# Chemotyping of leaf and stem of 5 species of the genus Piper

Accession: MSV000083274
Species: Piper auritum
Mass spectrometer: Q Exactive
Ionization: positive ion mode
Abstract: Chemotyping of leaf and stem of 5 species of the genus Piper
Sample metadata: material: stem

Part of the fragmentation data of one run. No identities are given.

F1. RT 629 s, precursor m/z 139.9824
<pre>
[56.966, 4]
[74.097, 9]
[80.946, 13]
[98.956, 6]
[98.985, 5]
[116.966, 100]
[139.982, 84]
</pre>

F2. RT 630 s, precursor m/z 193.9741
<pre>
[53.997, 3]
[58.066, 19]
[59.050, 23]
[60.053, 13]
[64.016, 4]
[82.108, 4]
[101.060, 18]
[107.960, 6]
[108.961, 31]
[111.969, 7]
[129.980, 5]
[130.017, 33]
[135.044, 43]
[141.970, 28]
[142.978, 24]
[147.967, 3]
[148.028, 5]
[152.948, 27]
[169.961, 4]
[170.945, 4]
[170.959, 27]
[170.973, 100]
</pre>

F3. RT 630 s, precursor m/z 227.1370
<pre>
[84.960, 3]
[90.977, 6]
[100.113, 1]
[113.964, 4]
[124.074, 37]
[131.975, 2]
[144.992, 5]
[161.970, 2]
[163.003, 10]
[181.014, 1]
[227.137, 100]
</pre>

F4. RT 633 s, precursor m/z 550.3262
<pre>
[73.065, 2]
[77.006, 14]
[89.060, 3]
[95.016, 27]
[121.032, 5]
[145.068, 22]
[147.047, 100]
[165.058, 7]
[189.094, 10]
[191.074, 27]
[235.100, 13]
[279.126, 3]
[497.278, 27]
[550.326, 9]
</pre>

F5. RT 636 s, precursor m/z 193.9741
<pre>
[58.066, 19]
[59.050, 29]
[60.053, 7]
[64.017, 6]
[70.986, 3]
[101.060, 14]
[103.040, 6]
[107.960, 5]
[108.961, 32]
[111.969, 16]
[118.095, 4]
[129.979, 5]
[130.017, 36]
[135.044, 40]
[135.116, 4]
[141.971, 32]
[142.978, 32]
[148.027, 5]
[152.948, 32]
[169.191, 3]
[170.959, 36]
[170.973, 100]
</pre>

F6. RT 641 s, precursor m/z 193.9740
<pre>
[58.066, 15]
[59.050, 22]
[60.053, 6]
[64.017, 4]
[72.081, 3]
[101.060, 16]
[103.039, 3]
[107.961, 5]
[108.961, 45]
[111.969, 14]
[129.979, 8]
[130.017, 31]
[135.044, 36]
[141.970, 32]
[142.978, 22]
[148.027, 7]
[152.949, 24]
[156.958, 4]
[170.959, 36]
[170.973, 100]
[190.768, 3]
</pre>

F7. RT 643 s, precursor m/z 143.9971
<pre>
[56.966, 9]
[60.045, 3]
[70.013, 23]
[71.011, 2]
[72.081, 6]
[79.019, 100]
[80.016, 10]
[81.070, 2]
[82.023, 2]
[84.960, 87]
[88.024, 39]
[89.022, 4]
[91.028, 12]
[98.061, 8]
[100.034, 5]
[102.971, 13]
[120.981, 4]
</pre>

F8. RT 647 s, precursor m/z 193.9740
<pre>
[58.066, 19]
[59.050, 35]
[60.053, 14]
[82.934, 5]
[86.874, 4]
[87.044, 4]
[101.060, 22]
[108.962, 37]
[111.968, 19]
[130.017, 30]
[135.044, 59]
[141.971, 27]
[142.978, 25]
[148.028, 4]
[148.075, 5]
[152.948, 31]
[170.959, 40]
[170.973, 100]
</pre>

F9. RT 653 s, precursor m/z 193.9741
<pre>
[58.066, 13]
[59.050, 40]
[60.053, 7]
[79.003, 3]
[87.045, 4]
[101.060, 14]
[107.960, 6]
[108.962, 43]
[111.969, 19]
[112.006, 4]
[129.979, 5]
[130.017, 32]
[135.044, 34]
[141.971, 25]
[141.980, 4]
[142.978, 22]
[148.028, 6]
[152.949, 26]
[152.962, 5]
[170.959, 30]
[170.973, 100]
</pre>

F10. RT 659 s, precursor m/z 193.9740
<pre>
[58.066, 12]
[59.050, 36]
[60.053, 15]
[82.934, 6]
[82.985, 3]
[101.060, 19]
[107.960, 6]
[108.961, 35]
[111.968, 11]
[112.007, 4]
[129.979, 12]
[130.017, 29]
[135.044, 34]
[141.970, 21]
[142.978, 18]
[148.028, 4]
[152.948, 26]
[169.961, 3]
[169.974, 3]
[170.944, 4]
[170.959, 33]
[170.973, 100]
</pre>

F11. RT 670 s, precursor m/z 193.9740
<pre>
[58.066, 16]
[59.050, 75]
[60.053, 5]
[101.060, 12]
[101.097, 15]
[103.039, 4]
[107.960, 7]
[108.961, 27]
[111.969, 13]
[112.006, 6]
[129.979, 12]
[130.017, 42]
[135.044, 35]
[141.971, 31]
[142.978, 14]
[148.028, 7]
[152.947, 27]
[155.975, 4]
[169.973, 4]
[170.959, 33]
[170.973, 100]
[177.149, 5]
</pre>

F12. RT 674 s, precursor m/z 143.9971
<pre>
[56.966, 10]
[60.045, 2]
[70.013, 23]
[72.081, 6]
[79.019, 100]
[80.017, 13]
[81.071, 2]
[82.023, 3]
[84.960, 79]
[88.024, 43]
[89.022, 4]
[91.028, 14]
[97.029, 2]
[98.061, 6]
[100.034, 5]
[102.971, 12]
[120.981, 3]
[125.987, 2]
[143.998, 2]
</pre>

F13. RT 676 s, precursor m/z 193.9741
<pre>
[58.066, 6]
[59.050, 72]
[60.053, 13]
[82.934, 3]
[91.089, 3]
[101.060, 15]
[101.097, 15]
[107.960, 3]
[108.962, 29]
[111.969, 17]
[129.979, 6]
[130.017, 38]
[135.044, 49]
[135.117, 12]
[141.971, 33]
[142.978, 27]
[148.027, 5]
[152.948, 29]
[170.959, 41]
[170.973, 100]
</pre>

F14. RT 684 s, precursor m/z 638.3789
<pre>
[73.065, 2]
[77.006, 14]
[89.060, 5]
[95.016, 27]
[117.091, 2]
[121.032, 5]
[145.068, 21]
[147.047, 100]
[165.058, 5]
[189.095, 11]
[191.074, 28]
[235.100, 10]
[279.126, 3]
[535.816, 2]
[585.329, 14]
[638.381, 9]
</pre>

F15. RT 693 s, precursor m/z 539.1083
<pre>
[207.033, 3]
[219.018, 6]
[309.064, 55]
[327.075, 100]
[351.075, 75]
[369.086, 86]
[392.102, 3]
[393.085, 17]
[395.065, 22]
[409.118, 5]
[411.096, 12]
[435.098, 17]
[451.130, 16]
[453.108, 7]
[535.819, 2]
[539.110, 15]
</pre>

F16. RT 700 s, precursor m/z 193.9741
<pre>
[58.066, 14]
[59.050, 47]
[59.993, 3]
[60.053, 7]
[64.017, 4]
[78.951, 3]
[83.874, 3]
[101.060, 25]
[101.096, 4]
[107.960, 7]
[108.962, 38]
[111.969, 15]
[129.979, 3]
[130.017, 43]
[135.044, 39]
[141.971, 31]
[142.979, 21]
[148.027, 6]
[152.947, 25]
[156.958, 5]
[170.959, 42]
[170.973, 100]
</pre>

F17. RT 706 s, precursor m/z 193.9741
<pre>
[51.005, 3]
[54.975, 3]
[58.066, 6]
[59.050, 36]
[60.053, 16]
[64.016, 4]
[94.041, 3]
[101.060, 16]
[108.962, 39]
[111.969, 8]
[124.968, 4]
[130.017, 40]
[135.044, 47]
[141.971, 33]
[142.978, 19]
[147.968, 3]
[152.947, 30]
[156.957, 4]
[170.959, 37]
[170.973, 100]
</pre>

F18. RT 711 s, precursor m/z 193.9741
<pre>
[58.066, 18]
[59.050, 52]
[60.053, 15]
[82.934, 5]
[87.045, 4]
[88.024, 4]
[101.060, 17]
[107.961, 7]
[108.962, 39]
[111.969, 9]
[129.020, 4]
[129.979, 8]
[130.017, 47]
[135.044, 49]
[141.971, 37]
[142.978, 28]
[148.027, 6]
[152.947, 46]
[156.958, 5]
[170.959, 47]
[170.973, 100]
[176.106, 5]
</pre>

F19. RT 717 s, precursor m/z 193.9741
<pre>
[58.066, 15]
[59.050, 39]
[60.053, 13]
[64.017, 6]
[70.888, 3]
[82.934, 4]
[101.060, 16]
[107.961, 5]
[108.962, 25]
[111.969, 8]
[118.954, 4]
[129.020, 3]
[130.017, 34]
[133.951, 5]
[133.960, 5]
[135.044, 48]
[141.971, 26]
[142.978, 22]
[152.948, 29]
[170.959, 36]
[170.973, 100]
</pre>

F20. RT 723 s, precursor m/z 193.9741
<pre>
[58.066, 18]
[59.050, 34]
[60.053, 12]
[64.017, 3]
[87.045, 3]
[94.889, 4]
[101.060, 14]
[107.961, 4]
[108.961, 33]
[111.969, 15]
[118.095, 3]
[129.980, 4]
[130.017, 26]
[135.044, 47]
[141.971, 26]
[142.172, 4]
[142.978, 16]
[148.028, 4]
[152.948, 32]
[156.957, 4]
[170.959, 23]
[170.973, 100]
</pre>

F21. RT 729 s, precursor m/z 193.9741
<pre>
[58.066, 13]
[59.050, 41]
[60.053, 7]
[64.017, 5]
[82.934, 4]
[101.060, 21]
[108.962, 41]
[111.969, 17]
[112.006, 4]
[129.979, 4]
[130.017, 39]
[135.044, 38]
[138.155, 3]
[141.971, 32]
[142.978, 23]
[147.957, 4]
[148.028, 4]
[152.947, 23]
[158.820, 4]
[170.959, 42]
[170.973, 100]
[188.968, 4]
</pre>

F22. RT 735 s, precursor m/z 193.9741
<pre>
[57.993, 3]
[58.066, 17]
[59.050, 37]
[60.053, 10]
[64.016, 4]
[82.934, 4]
[87.045, 6]
[101.060, 16]
[107.960, 7]
[108.962, 36]
[111.969, 14]
[129.979, 5]
[130.017, 42]
[135.044, 49]
[141.971, 29]
[142.978, 32]
[148.027, 9]
[152.948, 35]
[156.958, 9]
[170.958, 38]
[170.973, 100]
</pre>

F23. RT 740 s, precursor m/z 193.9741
<pre>
[58.066, 12]
[59.050, 35]
[60.053, 14]
[81.071, 3]
[101.060, 15]
[107.961, 3]
[108.961, 37]
[111.969, 15]
[129.980, 4]
[130.017, 43]
[135.044, 37]
[141.970, 37]
[142.978, 26]
[148.027, 7]
[152.949, 27]
[152.960, 4]
[170.959, 38]
[170.973, 100]
[188.969, 4]
</pre>

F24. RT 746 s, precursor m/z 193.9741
<pre>
[58.066, 15]
[59.050, 35]
[60.053, 17]
[89.098, 4]
[101.060, 15]
[107.960, 5]
[108.961, 34]
[111.969, 18]
[129.979, 4]
[130.017, 36]
[133.953, 5]
[135.044, 41]
[141.971, 26]
[142.978, 20]
[148.028, 13]
[152.949, 23]
[153.033, 4]
[170.959, 30]
[170.973, 100]
</pre>

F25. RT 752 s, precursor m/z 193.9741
<pre>
[58.066, 11]
[59.050, 29]
[60.053, 14]
[73.029, 4]
[101.060, 12]
[107.961, 3]
[108.962, 27]
[111.969, 4]
[112.007, 5]
[130.017, 33]
[135.044, 30]
[141.970, 31]
[142.979, 22]
[148.028, 6]
[152.949, 25]
[152.962, 3]
[170.959, 32]
[170.973, 100]
</pre>

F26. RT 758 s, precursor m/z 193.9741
<pre>
[58.066, 15]
[59.050, 37]
[60.053, 12]
[101.060, 7]
[107.960, 3]
[108.961, 23]
[111.969, 5]
[112.006, 5]
[115.934, 3]
[129.979, 5]
[130.017, 42]
[135.044, 35]
[141.970, 34]
[142.978, 16]
[147.957, 5]
[152.948, 33]
[170.959, 41]
[170.973, 100]
</pre>

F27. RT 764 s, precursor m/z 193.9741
<pre>
[58.066, 7]
[59.050, 36]
[60.053, 14]
[66.023, 3]
[82.934, 3]
[101.060, 14]
[107.961, 6]
[108.962, 25]
[111.969, 7]
[112.007, 3]
[130.017, 43]
[135.044, 45]
[137.964, 3]
[141.970, 20]
[142.978, 24]
[148.027, 5]
[152.947, 31]
[170.958, 44]
[170.973, 100]
</pre>

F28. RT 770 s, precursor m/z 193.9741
<pre>
[58.066, 15]
[59.050, 29]
[60.053, 18]
[65.911, 3]
[82.934, 6]
[101.060, 14]
[108.962, 35]
[111.969, 14]
[119.963, 3]
[129.979, 6]
[130.017, 50]
[135.044, 53]
[141.971, 29]
[142.979, 19]
[148.028, 6]
[152.947, 28]
[170.959, 46]
[170.973, 100]
</pre>

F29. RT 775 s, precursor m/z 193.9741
<pre>
[58.066, 13]
[59.050, 37]
[60.053, 7]
[82.934, 4]
[101.060, 13]
[108.962, 29]
[111.969, 6]
[129.979, 5]
[130.017, 40]
[135.044, 47]
[137.095, 3]
[141.970, 24]
[142.978, 22]
[147.029, 3]
[148.028, 5]
[152.947, 27]
[170.958, 43]
[170.973, 100]
</pre>

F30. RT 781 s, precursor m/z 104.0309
<pre>
[58.066, 100]
[60.082, 9]
[60.958, 18]
[61.040, 2]
[62.061, 5]
[69.034, 13]
[72.010, 2]
[73.065, 4]
[81.015, 17]
[86.061, 26]
[86.097, 2]
[87.045, 67]
[90.020, 7]
</pre>

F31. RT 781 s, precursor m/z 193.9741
<pre>
[58.066, 19]
[59.050, 29]
[60.053, 13]
[64.017, 4]
[101.060, 18]
[107.960, 6]
[108.961, 28]
[111.968, 5]
[128.837, 4]
[130.017, 29]
[135.044, 50]
[141.970, 35]
[142.978, 23]
[148.027, 4]
[152.949, 23]
[156.958, 4]
[170.959, 28]
[170.973, 100]
[180.902, 3]
</pre>

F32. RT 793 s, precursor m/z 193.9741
<pre>
[58.066, 20]
[59.050, 34]
[60.053, 9]
[101.060, 14]
[107.960, 8]
[108.962, 39]
[111.969, 8]
[112.006, 6]
[125.965, 4]
[129.979, 6]
[130.017, 44]
[135.044, 60]
[141.970, 37]
[142.978, 34]
[148.028, 6]
[152.948, 31]
[153.033, 4]
[156.957, 6]
[170.959, 40]
[170.973, 100]
[171.043, 4]
[179.077, 5]
</pre>

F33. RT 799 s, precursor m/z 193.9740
<pre>
[58.066, 18]
[59.050, 43]
[60.053, 9]
[64.016, 5]
[101.060, 21]
[107.960, 7]
[108.961, 31]
[111.969, 19]
[112.007, 5]
[112.857, 3]
[129.979, 7]
[130.017, 34]
[135.044, 56]
[141.971, 26]
[141.980, 4]
[142.978, 30]
[147.967, 3]
[152.948, 32]
[156.956, 4]
[170.958, 42]
[170.973, 100]
</pre>

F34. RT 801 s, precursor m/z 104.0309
<pre>
[58.066, 100]
[60.082, 7]
[60.958, 23]
[62.061, 8]
[69.034, 13]
[72.010, 2]
[73.066, 5]
[81.015, 20]
[86.061, 27]
[87.045, 62]
[90.020, 10]
</pre>

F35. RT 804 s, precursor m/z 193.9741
<pre>
[58.066, 21]
[59.050, 36]
[60.053, 12]
[82.934, 4]
[101.060, 18]
[108.962, 28]
[111.969, 8]
[112.007, 4]
[129.979, 4]
[130.017, 30]
[135.044, 41]
[141.970, 31]
[142.978, 24]
[148.028, 7]
[152.948, 22]
[152.963, 4]
[170.958, 45]
[170.973, 100]
[177.113, 5]
</pre>

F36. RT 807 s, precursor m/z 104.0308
<pre>
[58.066, 100]
[60.082, 8]
[60.959, 14]
[62.061, 7]
[69.034, 12]
[81.015, 12]
[86.061, 28]
[87.045, 61]
[90.020, 7]
</pre>

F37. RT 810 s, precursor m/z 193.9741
<pre>
[58.066, 16]
[59.050, 41]
[60.053, 5]
[64.017, 5]
[66.939, 3]
[72.018, 3]
[97.907, 4]
[101.060, 14]
[107.960, 4]
[108.962, 31]
[111.969, 14]
[124.914, 3]
[129.957, 4]
[129.979, 8]
[130.017, 43]
[135.044, 45]
[141.971, 22]
[142.978, 19]
[148.027, 6]
[152.948, 29]
[170.959, 34]
[170.973, 100]
</pre>

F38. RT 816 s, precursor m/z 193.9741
<pre>
[58.066, 10]
[59.050, 33]
[60.053, 7]
[64.017, 7]
[75.045, 4]
[83.993, 4]
[101.060, 21]
[108.961, 39]
[111.969, 23]
[112.006, 6]
[112.071, 4]
[129.979, 7]
[130.017, 49]
[135.044, 53]
[141.970, 34]
[142.978, 40]
[148.028, 7]
[152.948, 32]
[156.958, 6]
[162.157, 4]
[170.958, 40]
[170.973, 100]
</pre>

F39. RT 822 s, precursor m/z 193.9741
<pre>
[58.066, 13]
[59.050, 23]
[60.053, 5]
[64.016, 6]
[82.934, 4]
[101.060, 16]
[107.960, 4]
[108.961, 31]
[111.969, 13]
[130.016, 30]
[135.044, 44]
[141.970, 24]
[142.978, 25]
[148.027, 5]
[152.948, 30]
[170.958, 43]
[170.973, 100]
</pre>

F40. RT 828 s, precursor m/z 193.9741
<pre>
[58.066, 16]
[59.050, 33]
[60.053, 7]
[84.089, 3]
[101.060, 15]
[107.960, 8]
[108.962, 28]
[111.969, 8]
[112.007, 3]
[130.017, 32]
[135.044, 44]
[141.971, 23]
[142.978, 26]
[148.028, 12]
[152.947, 23]
[170.959, 43]
[170.973, 100]
</pre>

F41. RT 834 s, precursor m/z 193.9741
<pre>
[58.066, 16]
[59.050, 30]
[60.053, 13]
[73.901, 3]
[82.934, 4]
[89.061, 4]
[101.060, 13]
[105.856, 3]
[108.962, 24]
[111.969, 4]
[129.979, 6]
[130.017, 42]
[135.044, 42]
[141.970, 36]
[142.979, 22]
[148.027, 10]
[152.948, 29]
[153.126, 4]
[156.957, 4]
[169.974, 5]
[170.959, 32]
[170.973, 100]
</pre>

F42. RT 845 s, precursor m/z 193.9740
<pre>
[58.066, 19]
[59.050, 34]
[60.053, 14]
[64.016, 6]
[101.060, 24]
[107.960, 7]
[108.962, 35]
[111.968, 19]
[129.979, 7]
[130.017, 48]
[135.044, 53]
[141.970, 32]
[142.978, 17]
[148.028, 7]
[152.948, 28]
[170.959, 55]
[170.973, 100]
[193.974, 4]
</pre>

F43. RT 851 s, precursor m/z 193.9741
<pre>
[58.066, 16]
[58.069, 4]
[59.050, 23]
[60.053, 12]
[87.045, 3]
[101.060, 13]
[107.960, 4]
[108.962, 27]
[111.969, 14]
[130.017, 43]
[135.044, 49]
[137.965, 3]
[141.970, 25]
[142.978, 17]
[148.027, 5]
[152.947, 28]
[153.033, 3]
[155.976, 3]
[156.957, 4]
[163.852, 3]
[170.959, 36]
[170.973, 100]
</pre>

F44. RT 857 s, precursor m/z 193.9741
<pre>
[58.066, 16]
[59.050, 32]
[60.053, 8]
[78.993, 4]
[82.934, 5]
[94.037, 3]
[101.060, 22]
[107.960, 7]
[108.961, 33]
[111.969, 15]
[119.071, 4]
[129.979, 6]
[130.017, 48]
[135.044, 45]
[141.970, 22]
[142.978, 33]
[148.028, 6]
[152.948, 32]
[156.958, 5]
[169.788, 4]
[170.959, 34]
[170.973, 100]
</pre>

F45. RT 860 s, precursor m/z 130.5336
<pre>
[77.999, 16]
[87.005, 100]
[96.010, 7]
[99.014, 3]
[110.020, 3]
[113.964, 26]
</pre>

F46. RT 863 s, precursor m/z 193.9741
<pre>
[51.966, 3]
[58.066, 17]
[59.050, 36]
[60.053, 16]
[101.060, 20]
[107.960, 8]
[108.962, 35]
[111.969, 7]
[112.006, 4]
[120.104, 4]
[129.979, 6]
[130.017, 47]
[135.044, 44]
[141.971, 34]
[142.979, 21]
[148.027, 8]
[152.948, 36]
[170.959, 48]
[170.973, 100]
[177.112, 5]
</pre>

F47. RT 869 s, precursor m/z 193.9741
<pre>
[58.066, 15]
[59.050, 36]
[60.053, 5]
[87.045, 4]
[101.060, 17]
[107.960, 5]
[108.961, 35]
[111.969, 7]
[112.007, 5]
[116.991, 4]
[129.979, 5]
[130.017, 42]
[135.044, 41]
[141.971, 29]
[142.978, 21]
[147.957, 4]
[148.028, 8]
[152.948, 33]
[160.990, 3]
[170.959, 48]
[170.973, 100]
[189.955, 4]
</pre>

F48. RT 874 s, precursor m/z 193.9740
<pre>
[59.050, 29]
[60.053, 5]
[64.017, 4]
[82.934, 4]
[101.060, 13]
[107.960, 4]
[108.961, 34]
[111.969, 13]
[115.075, 4]
[129.979, 4]
[130.017, 38]
[135.044, 44]
[141.971, 28]
[142.978, 25]
[148.028, 4]
[150.044, 5]
[152.948, 17]
[153.033, 4]
[169.974, 5]
[170.959, 37]
[170.973, 100]
[177.112, 4]
</pre>

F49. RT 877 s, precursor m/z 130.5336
<pre>
[77.999, 16]
[87.005, 100]
[96.010, 7]
[99.014, 3]
[110.020, 3]
[113.964, 28]
</pre>

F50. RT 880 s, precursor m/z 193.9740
<pre>
[58.042, 3]
[58.066, 18]
[59.050, 32]
[60.053, 6]
[61.989, 3]
[73.083, 3]
[82.934, 4]
[101.060, 17]
[107.960, 6]
[108.961, 37]
[111.969, 8]
[130.017, 32]
[130.829, 3]
[135.044, 47]
[141.970, 29]
[142.978, 13]
[147.957, 5]
[148.027, 5]
[152.948, 31]
[156.979, 3]
[170.958, 41]
[170.973, 100]
</pre>

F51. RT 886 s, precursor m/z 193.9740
<pre>
[58.066, 17]
[59.050, 38]
[60.053, 7]
[64.017, 4]
[87.045, 4]
[101.060, 18]
[103.076, 4]
[107.094, 4]
[107.960, 6]
[108.961, 29]
[111.968, 15]
[112.007, 6]
[129.979, 4]
[130.017, 44]
[135.044, 59]
[141.970, 34]
[142.978, 23]
[148.027, 7]
[152.947, 34]
[156.958, 6]
[170.959, 32]
[170.973, 100]
</pre>

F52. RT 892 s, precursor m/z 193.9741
<pre>
[58.066, 19]
[59.050, 37]
[60.053, 13]
[64.016, 4]
[87.045, 5]
[101.060, 17]
[107.960, 6]
[108.961, 34]
[111.969, 7]
[130.017, 40]
[135.044, 48]
[141.970, 25]
[142.978, 18]
[147.958, 4]
[148.027, 7]
[151.949, 4]
[152.948, 29]
[156.957, 5]
[170.959, 46]
[170.973, 100]
</pre>

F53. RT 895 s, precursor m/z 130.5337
<pre>
[77.999, 14]
[86.061, 2]
[87.005, 100]
[96.010, 8]
[99.014, 3]
[110.021, 3]
[113.964, 25]
</pre>

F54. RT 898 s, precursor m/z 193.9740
<pre>
[58.066, 11]
[58.912, 4]
[59.050, 43]
[60.053, 21]
[101.060, 23]
[108.961, 35]
[111.969, 9]
[130.017, 55]
[135.044, 67]
[141.971, 31]
[142.978, 26]
[148.027, 18]
[152.947, 46]
[156.957, 7]
[170.958, 55]
[170.973, 100]
[177.111, 5]
</pre>

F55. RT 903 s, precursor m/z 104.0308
<pre>
[58.066, 100]
[60.082, 9]
[60.958, 16]
[61.040, 2]
[62.061, 7]
[69.034, 10]
[81.015, 16]
[86.061, 25]
[86.097, 2]
[87.045, 66]
[90.020, 9]
</pre>

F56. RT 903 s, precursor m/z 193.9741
<pre>
[58.066, 21]
[59.050, 38]
[60.053, 9]
[82.934, 7]
[101.060, 19]
[108.962, 22]
[111.968, 7]
[112.007, 5]
[129.979, 4]
[130.017, 44]
[135.044, 59]
[141.970, 31]
[142.978, 23]
[148.028, 6]
[149.072, 4]
[152.948, 27]
[153.033, 5]
[156.957, 4]
[170.959, 43]
[170.973, 100]
</pre>

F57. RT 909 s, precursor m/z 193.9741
<pre>
[58.066, 18]
[59.050, 31]
[60.053, 7]
[73.053, 4]
[101.060, 15]
[107.960, 9]
[108.961, 40]
[111.969, 21]
[112.007, 5]
[118.095, 4]
[129.979, 4]
[130.017, 44]
[135.044, 50]
[141.970, 28]
[142.979, 32]
[147.968, 4]
[148.028, 5]
[152.948, 41]
[170.959, 49]
[170.973, 100]
</pre>

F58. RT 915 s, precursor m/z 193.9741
<pre>
[58.066, 20]
[59.050, 35]
[60.053, 19]
[64.017, 4]
[101.060, 20]
[108.962, 40]
[111.969, 8]
[129.979, 10]
[130.017, 40]
[135.044, 69]
[141.971, 31]
[142.979, 26]
[148.028, 8]
[152.948, 39]
[170.959, 41]
[170.973, 100]
[176.108, 4]
[177.113, 5]
</pre>

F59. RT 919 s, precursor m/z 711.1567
<pre>
[145.029, 20]
[177.055, 100]
[219.065, 3]
[261.077, 2]
[287.055, 11]
[299.056, 7]
[311.055, 29]
[329.065, 11]
[337.070, 3]
[353.067, 9]
[425.107, 4]
[505.111, 5]
[711.157, 16]
</pre>

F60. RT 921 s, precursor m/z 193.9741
<pre>
[58.066, 24]
[59.050, 36]
[60.053, 18]
[64.016, 7]
[101.060, 22]
[107.960, 7]
[108.962, 32]
[111.969, 23]
[112.007, 5]
[128.049, 4]
[129.979, 9]
[130.017, 40]
[135.044, 57]
[140.086, 5]
[141.971, 30]
[142.979, 17]
[148.029, 5]
[152.947, 44]
[153.032, 4]
[170.959, 43]
[170.973, 100]
</pre>

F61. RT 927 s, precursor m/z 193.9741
<pre>
[58.066, 14]
[59.050, 30]
[60.053, 6]
[64.016, 5]
[101.060, 17]
[108.962, 26]
[111.968, 7]
[112.007, 5]
[130.017, 38]
[135.044, 44]
[141.971, 19]
[142.979, 14]
[148.027, 16]
[152.947, 30]
[170.959, 35]
[170.973, 100]
</pre>

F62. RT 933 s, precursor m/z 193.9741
<pre>
[58.066, 17]
[59.050, 39]
[60.053, 18]
[64.017, 6]
[82.934, 6]
[101.060, 21]
[107.960, 8]
[108.961, 31]
[111.969, 8]
[112.006, 5]
[129.979, 5]
[130.017, 53]
[135.044, 52]
[141.970, 31]
[142.978, 23]
[148.028, 9]
[152.948, 30]
[156.958, 4]
[170.959, 36]
[170.973, 100]
</pre>

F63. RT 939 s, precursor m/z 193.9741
<pre>
[52.956, 3]
[58.066, 16]
[59.050, 34]
[59.918, 3]
[60.053, 8]
[64.017, 4]
[84.944, 4]
[101.060, 17]
[107.960, 4]
[108.962, 42]
[111.969, 15]
[129.979, 5]
[130.017, 53]
[135.044, 54]
[141.971, 24]
[142.978, 19]
[148.027, 9]
[152.948, 33]
[170.958, 36]
[170.973, 100]
</pre>
